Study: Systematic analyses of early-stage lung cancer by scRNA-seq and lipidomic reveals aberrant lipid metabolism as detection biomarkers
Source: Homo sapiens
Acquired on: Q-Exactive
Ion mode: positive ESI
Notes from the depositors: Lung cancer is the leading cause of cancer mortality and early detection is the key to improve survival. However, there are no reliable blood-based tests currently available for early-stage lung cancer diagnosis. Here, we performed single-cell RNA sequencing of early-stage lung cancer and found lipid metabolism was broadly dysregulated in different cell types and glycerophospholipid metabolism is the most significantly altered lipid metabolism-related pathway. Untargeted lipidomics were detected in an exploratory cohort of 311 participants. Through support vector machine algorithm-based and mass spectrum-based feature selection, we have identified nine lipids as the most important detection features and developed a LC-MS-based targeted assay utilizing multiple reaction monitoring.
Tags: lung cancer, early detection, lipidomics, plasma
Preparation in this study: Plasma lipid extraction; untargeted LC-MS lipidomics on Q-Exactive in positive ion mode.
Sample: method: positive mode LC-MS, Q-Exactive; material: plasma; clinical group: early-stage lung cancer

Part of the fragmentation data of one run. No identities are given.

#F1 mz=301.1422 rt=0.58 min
# Major [20-100%]
301.142
# Minor [0-20%]
60.914 86.983 91.933 93.058 102.092 106.066 119.112 156.911 200.101 241.822 257.049

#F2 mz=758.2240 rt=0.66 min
# Major [20-100%]
73.047 91.058 167.056 225.043 239.095 299.063 503.110
# Minor [0-20%]
88.874 91.928 91.933 110.987 149.045 177.824 184.074 262.193 281.052 283.034 285.009 300.061 344.976 355.069 359.029 402.741 429.090 758.228

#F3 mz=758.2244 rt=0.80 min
# Major [20-100%]
73.047 91.058 167.056 299.063 359.029
# Minor [0-20%]
90.953 91.931 98.877 124.836 136.003 149.045 184.074 225.045 239.096 281.050 285.010 300.065 344.975 355.071 367.909 429.089 503.108 504.107 637.466

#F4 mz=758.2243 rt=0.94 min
# Major [20-100%]
73.048 91.058 149.045 167.056 184.074 225.043 299.062 359.029 503.109
# Minor [0-20%]
65.924 73.029 91.928 91.934 168.973 221.085 239.095 281.053 300.061 337.332 344.975 355.071 415.037 422.399 429.089

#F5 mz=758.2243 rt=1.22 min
# Major [20-100%]
73.048 91.058 149.046 167.056 184.074 225.043 299.063 300.062 359.030 429.088 503.107
# Minor [0-20%]
181.860 239.096 281.053 283.032 285.011 341.077 344.977 415.040 489.226 758.217

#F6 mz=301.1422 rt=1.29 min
# Major [20-100%]
301.142
# Minor [0-20%]
55.981 62.071 76.897 91.931 102.092 106.066 114.992 123.117 164.921

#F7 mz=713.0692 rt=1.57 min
# Major [20-100%]
71.038 88.064 177.044 179.041 181.038 283.051 285.048 287.045 338.051 340.048
# Minor [0-20%]
73.035 90.061 91.931 225.810 230.047 232.044 289.041 321.187 336.053 342.046 391.054 393.051 446.052

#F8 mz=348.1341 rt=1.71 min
# Major [20-100%]
59.061 88.113
# Minor [0-20%]
89.116

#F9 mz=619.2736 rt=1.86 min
# Major [20-100%]
59.061 321.132
# Minor [0-20%]
88.113 322.135

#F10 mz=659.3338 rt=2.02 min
# Major [20-100%]
113.035 141.066
# Minor [0-20%]
59.061 95.025 105.071 142.070 245.129 246.244

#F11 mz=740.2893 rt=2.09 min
# Major [20-100%]
326.086
# Minor [0-20%]
91.933 246.243 291.117 325.009 325.108 327.090

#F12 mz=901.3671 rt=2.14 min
# Major [20-100%]
487.163
# Minor [0-20%]
437.194 438.196 488.167

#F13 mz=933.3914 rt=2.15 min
# Major [20-100%]
519.189
# Minor [0-20%]
91.929 189.031 323.139 437.195 438.197 487.163 517.174 518.178 520.193

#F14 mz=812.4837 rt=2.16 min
# Major [20-100%]
256.264 318.301
# Minor [0-20%]
70.066 88.076 102.092 257.267 319.304

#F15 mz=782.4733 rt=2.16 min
# Major [20-100%]
256.264 318.301
# Minor [0-20%]
70.066 88.076 91.931 102.092 257.267 300.290 319.304

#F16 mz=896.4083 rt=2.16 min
# Major [20-100%]
119.086 331.131 433.155 465.181
# Minor [0-20%]
69.034 83.050 91.929 107.086 117.011 120.089 135.081 147.021 165.031 175.016 181.026 227.047 231.079 275.069 313.122 321.030 332.135 369.183 377.093 387.194 388.198 409.119 415.212 416.216 434.159 466.184

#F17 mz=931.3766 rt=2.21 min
# Major [20-100%]
517.174
# Minor [0-20%]
91.931 437.195 438.197 518.179

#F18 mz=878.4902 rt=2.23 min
# Major [20-100%]
384.309
# Minor [0-20%]
91.930 385.312 517.174 518.178

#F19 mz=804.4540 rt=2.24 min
# Major [20-100%]
487.163
# Minor [0-20%]
73.029 91.931 340.284 488.165 514.846 637.003 678.807

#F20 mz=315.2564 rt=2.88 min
# Major [20-100%]
279.280 315.257
# Minor [0-20%]
91.929 280.283

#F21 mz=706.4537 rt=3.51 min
# Major [20-100%]
259.170
# Minor [0-20%]
59.061 91.933 132.139 203.108 219.175 260.173

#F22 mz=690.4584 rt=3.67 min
# Major [20-100%]
259.170
# Minor [0-20%]
57.071 59.061 91.934 188.084 203.107 260.173 673.276

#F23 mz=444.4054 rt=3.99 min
# Major [20-100%]
59.061 444.406
# Minor [0-20%]
70.066 71.086 88.077 91.929 132.103 146.118 338.343 382.370 383.372

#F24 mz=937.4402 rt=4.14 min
# Major [20-100%]
91.934 301.143 659.289
# Minor [0-20%]
81.036 91.928 110.132 215.778 300.142 302.145 494.553 660.289 662.152

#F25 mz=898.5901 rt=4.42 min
# Major [20-100%]
91.931 133.065 177.091 898.584
# Minor [0-20%]
102.057 427.084 483.575 766.585 777.309 805.735 808.453

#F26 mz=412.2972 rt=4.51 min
# Major [20-100%]
59.061 376.319 377.323 412.297
# Minor [0-20%]
88.113 91.930

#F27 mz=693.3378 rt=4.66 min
# Major [20-100%]
59.061 693.331
# Minor [0-20%]
73.029 88.112 91.928 91.934 177.054 189.031 343.996 455.305 487.164

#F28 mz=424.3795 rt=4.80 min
# Major [20-100%]
88.113 424.377
# Minor [0-20%]
59.061 89.116 365.196

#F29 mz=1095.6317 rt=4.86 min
# Major [20-100%]
427.304 691.315
# Minor [0-20%]
91.930 184.074 427.347 428.307 692.317

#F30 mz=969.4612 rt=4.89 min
# Major [20-100%]
184.074 691.315 692.316
# Minor [0-20%]
86.097 91.931 104.107 301.144
